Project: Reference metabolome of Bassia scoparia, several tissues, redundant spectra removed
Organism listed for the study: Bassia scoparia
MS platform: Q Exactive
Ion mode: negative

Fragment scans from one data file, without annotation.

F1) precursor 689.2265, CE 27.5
(653.2498 1.00) (134.0373 0.27) (654.2524 0.22) (460.1806 0.16) (149.0607 0.14) (297.1133 0.12) (621.2239 0.10) (490.1867 0.10) (282.0909 0.08) (267.0656 0.07) (432.1373 0.07) (462.1927 0.07) (108.0217 0.06) (135.0456 0.06) (475.1647 0.06) (121.0295 0.04) (122.0375 0.04) (123.0449 0.03) (96.9600 0.03) (283.0955 0.03) (298.1087 0.03) (264.0789 0.02)

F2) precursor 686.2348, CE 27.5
(61.9883 1.00)

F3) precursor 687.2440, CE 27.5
(687.2448 1.00) (419.1214 0.36) (303.0919 0.14) (255.2327 0.09) (61.9882 0.04) (78.9591 0.03) (381.8814 0.03) (69.9230 0.02) (630.7414 0.02)

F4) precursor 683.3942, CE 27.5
(683.3908 1.00) (277.2166 0.58) (61.9881 0.25) (368.8819 0.10) (325.7477 0.09)

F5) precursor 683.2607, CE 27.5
(683.2596 1.00) (134.0373 0.78) (149.0606 0.28) (135.0454 0.21) (96.9600 0.14) (533.1912 0.11) (243.0660 0.06) (490.1873 0.06) (302.0787 0.05) (255.0660 0.05) (270.0885 0.05) (258.0891 0.03) (290.0792 0.03) (175.0396 0.03) (160.0165 0.02) (176.0352 0.02) (269.0815 0.02) (476.1692 0.02) (178.0511 0.02) (284.1054 0.02) (227.0710 0.02) (340.1178 0.02)

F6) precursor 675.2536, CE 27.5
(675.2533 1.00) (96.9600 0.76) (79.9573 0.66) (241.0022 0.10) (256.9970 0.07) (80.9650 0.05) (138.9710 0.03) (71.0138 0.02) (95.9522 0.02) (101.0242 0.02) (59.0137 0.02) (238.9869 0.02) (315.0497 0.02) (85.0294 0.02) (111.0087 0.02)

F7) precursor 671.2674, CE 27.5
(671.2670 1.00) (61.9883 0.24) (381.9305 0.05) (128.1577 0.05) (60.0174 0.04) (95.0685 0.04)

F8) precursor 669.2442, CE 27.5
(96.9600 1.00) (460.1764 0.19) (209.0453 0.17) (651.2341 0.11) (669.2443 0.11) (297.1129 0.09) (267.0658 0.08) (486.1556 0.08) (430.1295 0.07) (445.1526 0.06) (282.0900 0.06) (79.9573 0.04) (283.0974 0.04) (108.0215 0.04) (296.1041 0.03) (121.0296 0.03) (190.0502 0.03) (432.1854 0.03) (461.1798 0.03) (149.0480 0.03) (545.1922 0.03) (134.0375 0.02)

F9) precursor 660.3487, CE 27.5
(59.0137 1.00) (141.0169 0.77) (578.2714 0.05) (279.2332 0.03) (504.3120 0.02)

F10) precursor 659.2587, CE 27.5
(96.9600 1.00) (79.9574 0.04) (78.9590 0.03)

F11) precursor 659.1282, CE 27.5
(96.9600 1.00) (79.9573 0.03)

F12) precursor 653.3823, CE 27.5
(455.3526 1.00) (653.3815 0.37) (456.3562 0.14) (197.0220 0.11)

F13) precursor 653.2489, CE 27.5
(490.1868 1.00) (134.0373 0.82) (149.0607 0.53) (653.2494 0.45) (135.0453 0.32) (340.1186 0.26) (503.1817 0.23) (516.1658 0.22) (148.0527 0.15) (178.0508 0.14) (491.1908 0.13) (282.0902 0.10) (267.0658 0.10) (190.0508 0.09) (325.0942 0.08) (255.0659 0.08) (297.1135 0.07) (147.0452 0.06) (475.1652 0.06) (176.0350 0.06) (177.0425 0.06) (121.0292 0.04)

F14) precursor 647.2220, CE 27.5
(567.2652 1.00) (647.2211 0.58) (96.9614 0.34) (375.2019 0.23) (59.0146 0.19) (71.0148 0.17) (85.0307 0.17) (568.2686 0.11) (89.0256 0.10) (129.0192 0.09) (195.1388 0.08) (101.0257 0.08) (87.0099 0.08) (113.0258 0.08) (191.0560 0.07) (360.0995 0.07) (79.9584 0.06) (97.0306 0.06) (99.0100 0.06) (241.0019 0.05) (72.9941 0.04) (213.1489 0.04)

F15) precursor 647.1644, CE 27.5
(647.1643 1.00) (96.9600 0.88) (95.9522 0.54) (79.9573 0.43) (241.0021 0.25) (150.9704 0.11) (435.0597 0.09) (138.9708 0.08) (151.9786 0.07) (256.9969 0.05) (450.0847 0.05) (193.0503 0.05) (71.0137 0.04) (245.0933 0.04) (178.0266 0.04) (110.9757 0.04) (222.9912 0.04) (225.0069 0.03) (177.0401 0.03) (203.0824 0.02) (213.0070 0.02) (259.0129 0.02)

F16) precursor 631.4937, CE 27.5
(277.2168 1.00) (278.2208 0.07)

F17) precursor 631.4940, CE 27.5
(277.2169 1.00) (278.2206 0.06)

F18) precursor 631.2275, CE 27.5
(631.2267 1.00) (96.9600 0.65) (79.9574 0.04) (241.0022 0.03) (138.9705 0.02) (95.9523 0.02) (195.0658 0.02) (135.0450 0.02) (59.0138 0.02) (71.0138 0.01) (80.9652 0.01) (419.1365 0.01) (165.0193 0.01)

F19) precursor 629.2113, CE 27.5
(629.2115 1.00) (96.9600 0.71) (241.0020 0.18) (79.9573 0.13) (80.9651 0.06) (138.9706 0.05) (71.0138 0.03) (101.0244 0.03) (59.0137 0.03) (85.0295 0.02) (87.0088 0.02) (256.9970 0.02)

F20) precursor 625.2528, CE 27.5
(625.2528 1.00) (79.9573 0.80) (96.9600 0.51) (463.2005 0.27) (256.9970 0.13) (241.0020 0.08) (238.9861 0.05) (461.1857 0.04) (80.9650 0.04) (138.9703 0.03) (464.2021 0.03) (111.0088 0.03) (129.0193 0.02) (87.0087 0.02) (95.9523 0.02)

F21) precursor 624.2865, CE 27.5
(61.9883 1.00)

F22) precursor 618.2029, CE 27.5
(135.0451 1.00) (618.2039 0.40) (264.0874 0.15) (161.0243 0.12) (102.0560 0.06) (426.1400 0.06) (456.1512 0.06) (85.0294 0.05) (61.9883 0.04) (97.0294 0.04) (129.0195 0.03) (136.0483 0.03) (246.0768 0.03) (294.1195 0.03) (406.1137 0.03) (96.9600 0.03) (71.0137 0.02) (209.0668 0.02) (69.0345 0.02) (141.0192 0.02)

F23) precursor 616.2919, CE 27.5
(96.9600 1.00) (79.9573 0.03)

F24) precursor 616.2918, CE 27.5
(96.9600 1.00) (79.9573 0.03) (78.9589 0.02)

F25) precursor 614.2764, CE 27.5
(96.9600 1.00) (79.9573 0.03) (78.9590 0.02)

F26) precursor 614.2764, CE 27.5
(96.9600 1.00) (79.9574 0.02)

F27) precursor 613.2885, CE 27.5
(96.9600 1.00) (78.9590 0.06) (79.9573 0.03) (116.9286 0.03) (279.2320 0.02)

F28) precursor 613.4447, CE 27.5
(613.4446 1.00) (295.2277 1.00) (277.2170 0.53) (171.1026 0.43) (317.2094 0.43) (296.2304 0.08) (361.1994 0.07) (152.9957 0.05) (78.9590 0.04) (183.1021 0.04) (278.2208 0.03) (59.0138 0.02) (249.2218 0.02) (318.2137 0.02)

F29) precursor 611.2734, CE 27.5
(96.9600 1.00) (78.9590 0.07) (79.9574 0.04)

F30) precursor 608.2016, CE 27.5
(528.2442 1.00) (608.2001 0.34) (96.9616 0.30) (71.0150 0.23) (115.0053 0.14) (529.2469 0.09) (306.2073 0.08) (59.0148 0.08) (413.2170 0.07) (101.0259 0.07) (98.0626 0.06) (256.9965 0.06) (113.0260 0.06) (88.0418 0.05) (85.0309 0.05) (71.0106 0.04) (79.9587 0.04) (259.0128 0.04) (89.0259 0.04) (238.9868 0.04) (366.1912 0.04) (235.1698 0.03)

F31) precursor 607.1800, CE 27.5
(409.1501 1.00) (165.0555 0.35) (361.1304 0.15) (607.1782 0.13) (150.0325 0.13) (410.1525 0.09) (301.1075 0.08) (96.9600 0.06) (149.0246 0.06) (195.0665 0.05) (88.9881 0.04) (164.0485 0.03) (70.9900 0.03) (151.0395 0.02)

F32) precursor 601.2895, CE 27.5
(601.2889 1.00) (96.9600 0.64) (241.0021 0.13) (79.9573 0.10) (138.9706 0.06) (80.9650 0.05) (71.0138 0.02) (59.0138 0.02) (101.0244 0.02) (61.9883 0.02) (113.0246 0.01) (553.2676 0.01) (259.0130 0.01) (571.2776 0.01)

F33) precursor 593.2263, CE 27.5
(241.0020 1.00) (593.2267 0.83) (351.2171 0.56) (96.9600 0.37) (79.9573 0.08) (166.9654 0.06) (352.2203 0.04) (80.9651 0.04) (87.0086 0.03) (101.0242 0.03) (245.0932 0.03) (71.0136 0.03) (113.0246 0.03) (59.0137 0.03) (138.9711 0.03)

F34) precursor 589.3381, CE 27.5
(59.0138 1.00)

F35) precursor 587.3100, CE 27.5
(587.3109 1.00) (96.9600 0.62) (138.9706 0.08) (59.0137 0.04) (198.9917 0.04) (79.9573 0.04) (71.0137 0.03) (241.0019 0.03) (85.0294 0.02) (80.9650 0.02) (259.0132 0.02) (113.0244 0.02)

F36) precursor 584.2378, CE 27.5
(96.9601 1.00) (79.9573 0.03)

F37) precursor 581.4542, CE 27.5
(279.2325 1.00) (581.4543 0.56) (59.0137 0.22) (280.2357 0.05)

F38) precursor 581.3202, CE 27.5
(61.9883 1.00) (280.2361 0.04) (279.2324 0.03) (281.2392 0.02) (507.3173 0.02)

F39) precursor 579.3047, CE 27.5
(61.9882 1.00) (278.2204 0.04) (277.2169 0.04) (279.2234 0.02) (505.3020 0.02) (59.0138 0.02)

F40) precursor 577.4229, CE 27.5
(277.2169 1.00) (577.4233 0.53) (278.2207 0.05) (59.0136 0.02)

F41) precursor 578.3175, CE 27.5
(61.9882 1.00) (80.9651 0.13) (225.0072 0.03) (94.9807 0.03) (164.9860 0.02)

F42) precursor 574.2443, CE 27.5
(96.9600 1.00) (279.2326 0.08) (78.9590 0.08) (574.2473 0.03) (476.2770 0.02) (196.0383 0.02) (79.9574 0.02)

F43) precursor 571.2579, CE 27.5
(571.2573 1.00) (96.9600 0.89) (79.9574 0.03)

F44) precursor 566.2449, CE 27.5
(61.9883 1.00)

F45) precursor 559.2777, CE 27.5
(559.2829 1.00) (96.9601 0.79) (241.0021 0.12) (79.9574 0.09) (80.9651 0.05) (138.9705 0.04) (59.0137 0.03) (71.0138 0.03) (101.0243 0.02) (113.0244 0.02)

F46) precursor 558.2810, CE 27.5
(279.2325 1.00) (476.2776 0.39) (78.9589 0.13) (280.2359 0.06) (196.0379 0.03) (214.0482 0.03) (477.2814 0.03) (59.0137 0.03) (140.0120 0.03)

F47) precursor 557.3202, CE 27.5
(61.9883 1.00) (483.3177 0.03) (255.2324 0.02) (256.2359 0.02)

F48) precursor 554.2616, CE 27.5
(61.9882 1.00)

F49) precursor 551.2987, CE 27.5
(70.9983 1.00) (279.2316 0.90) (59.0139 0.69) (61.9882 0.66) (78.9588 0.48) (282.2535 0.39)

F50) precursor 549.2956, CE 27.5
(96.9600 1.00) (79.9573 0.02)

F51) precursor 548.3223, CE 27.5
(61.9883 1.00) (59.0137 0.03)

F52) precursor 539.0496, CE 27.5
(96.9600 1.00) (241.0021 0.85) (539.0491 0.19) (297.0401 0.17) (279.0297 0.14) (138.9706 0.10) (79.9573 0.05) (259.0121 0.04) (251.0341 0.04) (521.0385 0.04) (80.9651 0.03) (78.9590 0.03) (71.0137 0.03) (59.0138 0.03) (242.0046 0.02)

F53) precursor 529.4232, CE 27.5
(253.2169 1.00) (529.4232 0.62) (59.0137 0.05) (254.2203 0.05)

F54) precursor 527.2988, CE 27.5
(59.0137 1.00) (96.9601 0.82) (134.0469 0.55) (527.3009 0.53) (78.9591 0.33) (61.9882 0.26) (255.2327 0.24) (84.9511 0.22) (519.5822 0.21) (72.0686 0.20) (307.2267 0.20) (109.9647 0.19) (220.0410 0.19) (327.2932 0.19) (126.9170 0.18) (65.9498 0.17)

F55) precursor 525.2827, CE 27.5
(96.9602 1.00) (61.9881 0.67) (525.2881 0.65) (157.1999 0.43) (475.2198 0.41) (66.9984 0.38) (152.9958 0.37) (78.9543 0.36) (59.0507 0.32)

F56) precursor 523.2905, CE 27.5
(161.0243 1.00) (523.2892 0.89) (431.2431 0.38) (133.0294 0.19) (135.0452 0.12) (449.2533 0.11) (287.2227 0.10) (363.2529 0.07) (295.2277 0.06) (134.0377 0.05) (179.0347 0.04) (137.0243 0.03) (432.2486 0.03) (89.0241 0.02) (59.0137 0.02) (162.0274 0.02)

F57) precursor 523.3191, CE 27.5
(59.0137 1.00) (295.2266 0.99) (61.9882 0.92) (78.9589 0.53) (96.9603 0.34) (152.9953 0.32) (217.0022 0.23) (263.0480 0.22) (159.1385 0.20) (76.0978 0.17)

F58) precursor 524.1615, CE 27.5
(61.9883 1.00) (96.9601 0.04)

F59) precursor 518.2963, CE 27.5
(61.9883 1.00) (152.9959 0.05) (78.9591 0.03) (121.0300 0.03) (69.9671 0.03) (59.0138 0.02)

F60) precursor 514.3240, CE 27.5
(61.9882 1.00)

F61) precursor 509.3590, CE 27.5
(61.9883 1.00) (96.9602 0.03)

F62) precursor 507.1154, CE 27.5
(96.9600 1.00) (96.9695 0.31) (78.9590 0.19) (79.9573 0.04) (507.1161 0.03)

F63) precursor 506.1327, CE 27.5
(506.1330 1.00) (96.9600 0.61) (330.0861 0.30) (149.0607 0.13) (134.0372 0.09) (79.9573 0.07) (135.0453 0.05) (250.1080 0.04) (241.0017 0.04) (59.0138 0.03) (110.9756 0.03) (95.9526 0.02) (138.9705 0.02) (150.9706 0.02) (491.1097 0.02) (71.0137 0.02) (256.9965 0.01) (410.1443 0.01)
